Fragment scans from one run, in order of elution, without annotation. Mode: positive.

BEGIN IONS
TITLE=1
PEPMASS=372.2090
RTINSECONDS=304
299.161 6
315.150 11
331.127 5
331.151 6
332.147 9
333.164 100
334.146 9
335.103 6
335.140 11
335.179 29
353.173 5
353.211 6
353.225 5
355.189 6
END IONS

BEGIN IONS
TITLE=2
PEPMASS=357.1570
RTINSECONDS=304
297.189 30
299.019 33
300.037 32
315.157 29
316.109 37
317.182 90
317.209 100
318.212 40
319.092 32
319.178 54
320.218 33
338.194 93
338.236 31
339.204 51
END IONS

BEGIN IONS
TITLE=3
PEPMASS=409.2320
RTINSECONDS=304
269.135 33
303.186 26
333.148 60
349.140 48
349.196 20
351.157 22
367.140 85
367.166 25
367.205 100
368.206 42
369.166 47
371.173 79
378.223 34
394.205 25
END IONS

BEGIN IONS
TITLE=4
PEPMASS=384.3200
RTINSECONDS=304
341.166 13
342.177 100
343.167 18
343.183 18
344.110 15
344.146 11
345.129 25
345.205 10
346.127 13
347.133 18
347.159 10
347.185 10
366.216 19
367.190 11
END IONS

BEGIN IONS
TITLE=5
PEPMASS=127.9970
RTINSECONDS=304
91.054 100
102.048 64
END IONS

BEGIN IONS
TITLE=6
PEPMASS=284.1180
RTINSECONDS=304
169.102 33
183.116 33
197.129 53
219.092 27
225.071 51
227.179 46
241.151 31
242.061 26
242.125 53
243.043 28
243.080 100
243.120 29
267.103 30
284.116 58
END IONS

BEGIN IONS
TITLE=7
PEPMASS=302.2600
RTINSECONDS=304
187.107 16
189.128 15
200.150 19
201.127 15
201.162 13
211.164 14
240.268 100
241.271 13
245.181 13
262.058 16
263.080 14
264.080 13
284.173 22
287.170 30
END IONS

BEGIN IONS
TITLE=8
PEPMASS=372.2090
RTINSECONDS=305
291.116 8
313.196 7
331.146 25
331.176 7
332.149 19
333.067 9
333.158 100
334.165 19
335.151 34
335.182 53
351.172 11
353.184 13
355.137 11
355.189 7
END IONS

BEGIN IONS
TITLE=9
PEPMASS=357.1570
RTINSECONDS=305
167.070 33
279.238 47
299.182 35
317.214 100
319.138 47
319.181 47
329.199 32
338.229 66
339.174 38
339.239 36
340.133 35
341.193 34
341.212 31
343.168 34
END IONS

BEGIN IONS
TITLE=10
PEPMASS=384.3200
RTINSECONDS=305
300.114 12
319.223 100
320.225 23
342.173 13
343.108 13
343.188 18
345.114 16
345.143 23
346.123 15
347.129 30
347.151 13
347.183 12
365.194 15
366.222 15
END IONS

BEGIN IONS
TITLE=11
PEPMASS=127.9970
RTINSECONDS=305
127.052 1
128.063 100
END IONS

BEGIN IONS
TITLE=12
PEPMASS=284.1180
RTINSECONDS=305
159.118 42
169.097 50
184.909 42
197.123 49
213.065 40
225.076 53
242.072 74
243.082 73
243.096 48
243.112 48
243.139 69
262.117 41
268.118 43
269.188 100
END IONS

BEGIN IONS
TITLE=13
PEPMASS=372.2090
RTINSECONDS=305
305.182 17
317.172 14
329.196 22
331.148 21
332.108 17
333.162 100
333.195 20
334.151 17
334.172 15
334.233 61
335.142 18
335.179 93
336.204 13
353.201 19
END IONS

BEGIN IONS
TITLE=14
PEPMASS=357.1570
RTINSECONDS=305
251.058 17
277.100 17
298.119 24
317.080 34
317.170 40
317.212 100
318.132 16
318.212 15
338.224 41
339.212 20
340.206 49
340.242 24
341.221 16
357.161 18
END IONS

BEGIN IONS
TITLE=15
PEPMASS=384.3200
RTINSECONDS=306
302.213 8
303.075 8
317.084 22
319.224 100
320.230 33
337.211 12
345.110 17
345.143 8
345.202 17
346.124 68
347.128 38
347.172 8
366.218 13
368.193 9
END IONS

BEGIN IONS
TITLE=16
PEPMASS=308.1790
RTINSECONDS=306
163.136 7
225.021 4
227.037 14
227.086 7
229.035 5
246.222 100
247.223 12
267.076 6
269.094 8
269.138 7
270.101 4
290.211 71
291.212 16
293.217 4
END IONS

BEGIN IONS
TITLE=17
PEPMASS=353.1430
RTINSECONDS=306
227.086 4
279.233 6
313.186 5
314.135 5
317.170 10
318.199 16
334.191 5
335.181 50
336.211 100
337.211 33
338.147 5
338.187 5
338.226 12
339.054 5
END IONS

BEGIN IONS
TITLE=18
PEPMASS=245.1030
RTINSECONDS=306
81.069 25
107.051 15
126.053 19
146.061 18
151.077 15
156.063 17
163.006 18
187.079 15
205.098 15
208.049 24
216.141 55
217.160 26
226.121 27
245.106 100
END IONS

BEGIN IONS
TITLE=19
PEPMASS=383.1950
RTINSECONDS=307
227.034 46
244.038 52
295.149 53
316.216 47
319.229 100
336.136 41
336.208 44
337.191 68
345.139 71
346.127 41
364.199 55
365.194 53
366.207 86
383.191 62
END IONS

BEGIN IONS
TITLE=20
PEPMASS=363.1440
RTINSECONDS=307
163.109 21
299.160 30
301.167 26
313.106 25
317.170 100
318.182 20
321.114 17
321.171 24
323.178 21
325.118 53
326.129 20
336.109 18
346.174 18
347.182 34
END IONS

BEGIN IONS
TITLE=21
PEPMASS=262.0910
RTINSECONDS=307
93.071 43
147.114 32
165.090 35
189.126 30
193.047 100
204.954 37
210.143 32
223.055 93
223.072 30
224.161 53
225.053 61
225.071 43
244.138 43
244.214 44
END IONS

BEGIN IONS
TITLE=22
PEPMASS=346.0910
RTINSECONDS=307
133.102 62
219.100 70
257.193 53
266.059 67
267.066 100
275.204 87
276.162 57
305.171 60
307.150 55
331.153 96
331.200 64
331.236 52
332.169 84
332.215 58
END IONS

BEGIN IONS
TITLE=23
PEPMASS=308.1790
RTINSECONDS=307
225.072 25
227.036 100
227.087 80
229.033 36
246.223 50
265.065 33
267.069 57
267.082 38
267.116 26
269.102 35
269.137 27
289.178 36
290.213 39
291.193 41
END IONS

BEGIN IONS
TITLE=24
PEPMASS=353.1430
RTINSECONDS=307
109.109 5
261.216 6
279.226 7
313.068 4
313.172 8
317.168 38
318.167 6
335.180 100
336.182 26
336.215 16
337.168 7
337.196 19
338.216 6
353.144 9
END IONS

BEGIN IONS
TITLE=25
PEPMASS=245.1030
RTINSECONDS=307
109.104 19
147.080 19
147.897 26
149.099 26
149.131 23
161.979 18
162.141 21
187.143 17
188.900 26
201.121 18
207.030 47
208.101 16
218.094 18
245.106 100
END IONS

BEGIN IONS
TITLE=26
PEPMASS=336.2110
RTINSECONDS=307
131.083 33
253.055 59
295.117 33
295.151 35
296.110 34
297.147 35
301.171 62
301.220 35
302.283 32
303.194 62
305.154 29
317.171 100
317.204 26
319.187 33
END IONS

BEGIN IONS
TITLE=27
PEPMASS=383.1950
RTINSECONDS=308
195.099 5
301.213 9
302.225 6
317.090 8
319.225 100
320.231 27
337.187 9
341.166 9
342.094 5
344.111 6
345.117 6
346.130 10
365.193 6
365.219 6
END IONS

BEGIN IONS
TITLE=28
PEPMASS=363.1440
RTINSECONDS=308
275.125 10
277.061 10
279.232 12
280.238 10
299.159 14
301.180 21
303.183 22
317.171 100
318.176 13
321.166 12
345.164 24
346.165 14
347.184 23
349.188 13
END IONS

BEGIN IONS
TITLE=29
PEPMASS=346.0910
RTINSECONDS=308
170.996 22
199.024 18
224.046 16
261.142 17
262.142 47
265.052 70
265.096 16
267.067 100
289.062 16
293.207 18
307.082 28
307.137 17
309.166 21
330.210 18
END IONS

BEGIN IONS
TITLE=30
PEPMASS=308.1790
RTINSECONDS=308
209.095 25
225.018 25
226.032 25
227.035 100
227.087 43
228.046 24
233.115 41
265.059 23
266.086 25
269.098 42
269.136 48
271.113 40
289.183 23
293.214 53
END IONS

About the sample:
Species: Lecanicillium psalliotae
MS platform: Xevo TQ MS
Medium: white rice
Strain: H35
Dataset: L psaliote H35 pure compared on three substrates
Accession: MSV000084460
